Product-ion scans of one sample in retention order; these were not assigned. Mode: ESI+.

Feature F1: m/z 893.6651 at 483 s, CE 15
84.080:569; 120.081:848; 129.102:813; 825.530:622; 831.779:608; 856.066:585; 869.774:647; 878.415:584; 882.892:999; 883.475:568; 887.504:718; 888.706:591; 888.756:741; 891.316:590

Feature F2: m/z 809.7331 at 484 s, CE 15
84.080:456; 86.097:789; 120.080:667; 129.102:852; 136.076:703; 719.014:438; 728.347:645; 732.647:554; 756.694:627; 776.007:696; 788.896:539; 801.362:458; 803.839:484; 805.552:999

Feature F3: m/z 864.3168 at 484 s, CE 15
84.080:527; 86.097:685; 120.080:757; 129.103:559; 136.076:517; 771.781:550; 811.247:999; 819.058:520; 834.179:612; 840.521:547; 846.936:527; 848.772:568; 859.589:692; 860.765:727

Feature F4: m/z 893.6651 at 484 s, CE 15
84.081:692; 86.097:614; 129.102:813; 136.076:792; 808.109:597; 835.724:805; 853.255:683; 863.407:662; 868.576:999; 873.547:609; 886.931:837; 887.776:704; 891.515:626; 892.130:575

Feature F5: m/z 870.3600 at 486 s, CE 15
70.065:712; 129.102:738; 136.076:566; 724.326:650; 780.785:579; 825.035:587; 826.658:550; 832.888:622; 837.699:648; 851.859:551; 857.350:636; 858.282:999; 867.248:684; 868.672:580

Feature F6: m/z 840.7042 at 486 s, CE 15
70.066:504; 84.081:606; 86.097:650; 110.072:519; 120.081:999; 129.102:997; 136.075:560; 736.575:524; 745.953:543; 766.007:664; 799.200:549; 807.115:564; 822.316:464; 830.037:493

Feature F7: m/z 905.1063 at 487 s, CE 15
84.080:533; 120.080:537; 129.102:600; 136.075:538; 769.142:810; 784.966:723; 843.187:526; 865.128:496; 868.769:548; 893.412:673; 894.711:999; 896.570:475; 899.834:480; 901.517:757

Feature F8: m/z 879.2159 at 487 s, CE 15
84.081:505; 120.081:738; 129.102:865; 701.667:512; 793.284:813; 819.292:562; 819.608:584; 859.222:503; 867.701:639; 869.683:504; 871.830:539; 872.561:823; 875.678:999; 875.838:979

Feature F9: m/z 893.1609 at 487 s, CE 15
84.080:704; 120.081:999; 129.101:839; 136.076:670; 790.115:807; 803.163:666; 832.623:696; 843.804:599; 848.914:668; 883.520:678; 885.467:613; 889.418:866; 889.560:604; 891.216:726

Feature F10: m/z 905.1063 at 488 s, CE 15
120.081:614; 782.894:629; 806.108:967; 823.497:554; 845.938:617; 847.382:547; 853.825:614; 862.788:657; 865.487:931; 878.052:555; 883.529:723; 890.484:735; 898.872:999; 899.053:613

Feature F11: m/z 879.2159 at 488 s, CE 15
129.102:610; 136.075:566; 679.217:614; 691.714:519; 765.310:489; 805.144:583; 813.565:647; 820.433:526; 864.726:612; 866.800:669; 872.341:547; 874.600:999; 875.847:588; 876.478:765

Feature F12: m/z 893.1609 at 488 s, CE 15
84.081:589; 86.096:506; 120.081:620; 129.102:999; 833.357:505; 852.393:490; 863.156:506; 874.478:636; 876.069:426; 878.027:449; 883.821:443; 889.343:456; 889.722:432; 891.511:462

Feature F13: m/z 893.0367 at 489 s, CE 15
66.993:889; 87.973:801; 129.103:937; 131.070:818; 434.687:836; 746.436:883; 795.532:873; 803.721:895; 826.079:833; 838.770:872; 856.912:827; 880.918:999; 883.009:787; 889.187:905

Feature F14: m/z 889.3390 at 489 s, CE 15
84.081:601; 86.096:584; 120.081:602; 136.076:539; 751.626:521; 791.444:639; 808.449:498; 821.935:605; 834.651:499; 842.406:588; 856.077:912; 861.592:657; 876.693:931; 887.581:999

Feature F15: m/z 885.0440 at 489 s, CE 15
86.096:684; 120.081:673; 240.828:777; 774.114:752; 782.161:646; 789.140:828; 793.748:999; 811.728:665; 825.259:673; 857.327:882; 858.237:695; 864.429:728; 868.062:767; 881.332:886

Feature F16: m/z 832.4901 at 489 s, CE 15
84.080:536; 86.096:601; 120.080:818; 129.102:654; 136.076:546; 749.640:490; 749.933:416; 761.391:999; 790.479:470; 822.272:582; 824.271:525; 825.783:409; 830.247:499; 832.489:455

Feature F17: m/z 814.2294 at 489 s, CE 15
70.065:736; 86.097:872; 120.081:976; 129.103:654; 665.589:836; 741.964:804; 753.801:716; 772.838:613; 783.896:533; 784.661:800; 800.989:999; 805.336:624; 811.409:610; 812.232:594

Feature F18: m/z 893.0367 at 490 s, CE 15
75.898:628; 84.081:719; 120.080:732; 129.102:828; 821.305:597; 836.177:681; 846.564:759; 857.488:600; 869.463:999; 869.652:590; 872.754:645; 874.475:571; 881.132:589; 890.330:739

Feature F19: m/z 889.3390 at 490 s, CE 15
84.080:633; 120.081:630; 129.102:615; 136.076:999; 750.064:768; 800.028:711; 812.140:615; 844.315:765; 848.691:672; 859.774:649; 871.486:699; 879.065:951; 881.286:603; 887.470:634

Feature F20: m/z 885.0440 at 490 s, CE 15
70.065:678; 84.081:763; 86.096:822; 120.081:619; 129.101:631; 739.992:999; 747.132:651; 751.212:995; 822.655:685; 835.967:645; 845.064:866; 852.383:648; 854.776:791; 883.519:956

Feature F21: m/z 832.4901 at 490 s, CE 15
86.096:999; 120.082:661; 129.102:894; 136.076:920; 702.741:909; 758.613:629; 758.890:686; 787.605:629; 788.760:821; 788.948:644; 790.404:911; 804.260:965; 810.429:657; 814.428:689

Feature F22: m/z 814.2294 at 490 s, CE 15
70.065:559; 84.081:934; 120.081:999; 129.102:905; 731.240:516; 768.176:569; 770.920:577; 779.681:490; 784.037:897; 792.830:518; 810.230:622; 810.371:861; 811.511:493; 812.606:840

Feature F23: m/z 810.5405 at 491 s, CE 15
87.882:737; 109.911:815; 111.059:673; 114.062:722; 115.087:859; 175.068:783; 186.233:875; 417.739:671; 701.866:745; 731.927:693; 782.382:967; 784.247:756; 798.626:884; 807.238:999

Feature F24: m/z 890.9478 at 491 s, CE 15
70.066:620; 86.097:780; 120.081:712; 129.103:999; 136.075:659; 699.856:539; 836.975:686; 841.721:512; 842.495:581; 845.741:779; 872.433:652; 873.398:531; 876.550:929; 889.137:693

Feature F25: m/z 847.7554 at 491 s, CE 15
70.066:392; 86.096:699; 110.071:500; 120.080:764; 129.102:999; 136.075:448; 741.549:403; 777.315:360; 795.934:426; 800.073:373; 812.351:507; 826.567:471; 845.452:899; 845.853:360

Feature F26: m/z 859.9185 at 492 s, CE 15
84.080:646; 86.095:614; 120.080:558; 129.103:570; 753.913:633; 786.412:528; 787.550:724; 805.227:733; 808.388:710; 813.881:590; 819.475:999; 827.325:759; 837.510:997; 838.806:499

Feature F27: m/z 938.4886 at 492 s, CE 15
129.102:865; 738.196:739; 794.914:999; 835.771:796; 895.136:808; 899.746:756; 900.471:925; 907.298:723; 907.332:713; 918.486:757; 927.822:723; 931.764:707; 935.046:858; 935.428:741

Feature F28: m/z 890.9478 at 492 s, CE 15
84.081:798; 86.096:888; 120.081:854; 129.102:999; 796.580:835; 826.083:864; 841.309:794; 863.284:600; 863.586:589; 872.786:539; 875.915:655; 876.028:860; 880.636:539; 881.454:543

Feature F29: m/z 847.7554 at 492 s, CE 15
86.096:616; 120.081:999; 129.102:619; 136.076:604; 730.904:726; 771.081:623; 773.152:456; 786.863:507; 792.803:610; 795.550:762; 811.385:600; 818.510:491; 820.200:739; 843.948:562

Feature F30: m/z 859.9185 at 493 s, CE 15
84.080:510; 120.080:971; 129.102:980; 761.609:779; 762.579:564; 771.022:547; 780.224:523; 791.841:532; 817.929:523; 824.191:509; 825.440:668; 825.860:999; 851.629:537; 858.206:693

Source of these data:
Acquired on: Waters SYNAPT G2-S
